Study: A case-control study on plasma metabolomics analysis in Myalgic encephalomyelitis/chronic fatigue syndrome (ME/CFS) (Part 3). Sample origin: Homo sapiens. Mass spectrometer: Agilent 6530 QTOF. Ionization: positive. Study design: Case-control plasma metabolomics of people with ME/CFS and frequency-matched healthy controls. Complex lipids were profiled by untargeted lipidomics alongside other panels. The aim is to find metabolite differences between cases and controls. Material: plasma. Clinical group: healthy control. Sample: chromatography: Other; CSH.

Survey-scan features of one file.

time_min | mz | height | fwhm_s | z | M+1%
1.65 | 275.276 | 6.7e3 | 39 | - | -
1.65 | 611.244 | 5.8e3 | 4 | - | -
1.65 | 544.336 | 4.2e3 | 3 | - | -
1.65 | 246.240 | 3.0e3 | 28 | - | -
1.65 | 299.257 | 2.9e3 | 10 | - | -
1.65 | 370.294 | 2.6e3 | 2 | - | -
1.65 | 130.103 | 2.6e3 | 3 | - | -
1.65 | 120.094 | 2.4e3 | 9 | - | -
1.66 | 414.321 | 5.5e3 | 3 | - | -
1.66 | 239.152 | 3.2e3 | 4 | - | -
1.66 | 217.109 | 2.3e3 | 3 | - | -
1.67 | 330.244 | 6.5e3 | 3 | - | -
1.67 | 218.122 | 2.9e3 | 13 | - | -
1.67 | 133.142 | 2.7e3 | 3 | - | -
1.68 | 120.096 | 2.7e3 | 3 | - | -
1.68 | 331.277 | 4.7e3 | 3 | - | -
1.68 | 139.122 | 3.7e3 | 4 | - | -
1.68 | 239.148 | 3.2e3 | 4 | - | -
1.68 | 240.225 | 3.0e3 | 7 | - | -
1.68 | 136.069 | 2.8e3 | 5 | - | -
1.68 | 330.331 | 2.6e3 | 7 | - | -
1.68 | 426.202 | 2.6e3 | 13 | - | -
1.69 | 357.346 | 7.2e3 | 3 | - | -
1.70 | 341.348 | 7.1e3 | 4 | - | -
1.70 | 924.015 | 3.9e3 | 37 | - | -
1.70 | 276.196 | 3.6e3 | 19 | - | -
1.70 | 283.261 | 3.3e3 | 4 | - | -
1.70 | 523.882 | 3.1e3 | 28 | - | -
1.70 | 301.290 | 2.6e3 | 14 | - | -
1.70 | 222.116 | 2.5e3 | 9 | - | -
1.71 | 303.308 | 4.8e3 | 13 | - | -
1.71 | 270.024 | 3.1e3 | 8 | - | -
1.73 | 139.118 | 4.4e3 | 9 | - | -
1.73 | 258.099 | 4.1e3 | 5 | - | -
1.74 | 228.107 | 3.9e3 | 5 | - | -
1.74 | 348.304 | 3.3e3 | 14 | - | -
1.75 | 280.165 | 5.1e3 | 5 | - | -
1.75 | 566.945 | 3.1e3 | 10 | - | -
1.75 | 351.304 | 2.6e3 | 5 | - | -
1.76 | 482.361 | 5.3e3 | 6 | 1 | 38
1.76 | 352.259 | 3.2e3 | 3 | - | -
1.77 | 283.260 | 4.0e3 | 3 | - | -
1.77 | 146.979 | 3.2e3 | 9 | - | -
1.78 | 280.161 | 5.9e3 | 20 | - | -
1.78 | 331.279 | 4.1e3 | 4 | - | -
1.78 | 380.282 | 4.1e3 | 8 | - | -
1.78 | 237.179 | 2.4e3 | 4 | - | -
1.79 | 350.299 | 8.7e3 | 5 | - | -
1.79 | 323.196 | 5.4e3 | 18 | - | -
1.79 | 347.245 | 4.1e3 | 4 | - | -
1.79 | 453.229 | 4.1e3 | 19 | - | -
1.79 | 299.258 | 3.8e3 | 9 | - | -
1.79 | 440.219 | 2.4e3 | 4 | - | -
1.79 | 133.141 | 2.3e3 | 5 | - | -
1.80 | 151.095 | 4.3e3 | 3 | - | -
1.80 | 140.073 | 2.6e3 | 4 | - | -
1.81 | 284.329 | 1.1e4 | 3 | 1 | 22
1.81 | 168.118 | 2.9e3 | 4 | - | -
1.81 | 136.070 | 2.6e3 | 4 | - | -
1.82 | 166.099 | 7.0e3 | 56 | - | -
1.82 | 430.385 | 2.3e3 | 10 | - | -
1.83 | 548.372 | 4.0e3 | 4 | - | -
1.83 | 151.097 | 3.6e3 | 10 | - | -
1.83 | 219.205 | 2.6e3 | 37 | - | -
1.83 | 239.149 | 3.2e3 | 5 | - | -
1.83 | 551.926 | 3.1e3 | 22 | - | -
1.84 | 693.178 | 3.5e3 | 4 | - | -
1.84 | 692.491 | 3.1e3 | 3 | - | -
1.84 | 648.467 | 2.7e3 | 5 | - | -
1.84 | 391.285 | 2.7e3 | 8 | - | -
1.84 | 146.153 | 2.6e3 | 12 | - | -
1.85 | 599.243 | 9.4e3 | 4 | 1 | 34
1.85 | 532.337 | 6.6e3 | 4 | 1 | 35
1.85 | 616.315 | 4.3e3 | 4 | - | -
1.85 | 228.207 | 3.9e3 | 4 | - | -
1.85 | 205.190 | 3.5e3 | 3 | - | -
1.85 | 635.221 | 3.4e3 | 4 | - | -
1.85 | 267.252 | 2.6e3 | 6 | - | -
1.86 | 226.211 | 6.9e3 | 39 | - | -
1.86 | 139.123 | 5.8e3 | 7 | - | -
1.86 | 695.158 | 5.3e3 | 4 | 1 | 30
1.86 | 165.112 | 4.8e3 | 45 | - | -
1.86 | 240.226 | 3.1e3 | 8 | - | -
1.86 | 126.095 | 2.8e3 | 5 | - | -
1.87 | 604.438 | 3.4e3 | 4 | - | -
1.87 | 560.414 | 2.5e3 | 5 | - | -
1.87 | 516.386 | 2.4e3 | 5 | - | -
1.87 | 197.174 | 2.4e3 | 6 | - | -
1.88 | 146.156 | 2.5e3 | 3 | - | -
1.88 | 206.096 | 2.3e3 | 3 | - | -
1.88 | 162.118 | 3.9e3 | 14 | - | -
1.88 | 214.094 | 3.2e3 | 3 | - | -
1.88 | 688.517 | 2.7e3 | 3 | - | -
1.88 | 492.236 | 2.6e3 | 3 | - | -
1.88 | 214.193 | 2.5e3 | 9 | - | -
1.89 | 242.121 | 5.2e3 | 58 | - | -
1.89 | 138.120 | 3.9e3 | 4 | - | -
1.89 | 214.191 | 2.8e3 | 28 | - | -
1.89 | 324.203 | 2.4e3 | 9 | - | -
1.90 | 258.099 | 5.3e3 | 11 | - | -
